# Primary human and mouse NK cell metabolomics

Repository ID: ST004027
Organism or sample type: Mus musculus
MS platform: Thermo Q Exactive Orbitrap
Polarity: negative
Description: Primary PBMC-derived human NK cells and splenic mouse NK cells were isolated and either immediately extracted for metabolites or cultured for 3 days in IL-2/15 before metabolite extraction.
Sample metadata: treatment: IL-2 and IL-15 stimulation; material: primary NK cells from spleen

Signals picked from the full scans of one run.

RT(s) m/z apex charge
1015 273.171 6.2e3 -
1017 366.870 1.9e4 -
1017 202.917 8.4e3 -
1017 225.077 8.4e3 -
1017 123.945 7.3e3 -
1019 141.973 4.2e4 -
1019 159.006 2.1e4 -
1019 222.885 1.8e4 -
1019 116.042 9.8e3 -
1019 111.044 9.7e3 -
1019 242.220 9.6e3 -
1019 168.058 9.0e3 -
1019 100.039 8.6e3 -
1019 358.799 7.8e3 -
1019 115.003 6.1e3 -
1019 162.076 6.0e3 -
1022 182.957 3.9e4 -
1022 72.969 3.8e4 -
1022 320.843 2.6e4 -
1022 404.826 1.7e4 -
1022 262.904 1.7e4 -
1022 276.854 1.6e4 -
1022 420.800 1.5e4 -
1022 138.990 7.8e3 -
1024 298.861 2.3e4 -
1024 156.939 1.8e4 -
1024 342.825 1.4e4 -
1024 182.898 1.3e4 -
1024 200.903 1.3e4 -
1024 238.859 1.2e4 -
1024 194.936 1.2e4 -
1024 398.818 1.1e4 -
1024 98.979 1.1e4 -
1024 482.800 1.1e4 -
1024 247.965 1.0e4 -
1024 336.817 8.4e3 -
1024 87.019 7.5e3 -
1024 322.841 6.8e3 -
1026 282.888 3.3e4 -
1026 99.009 2.8e4 -
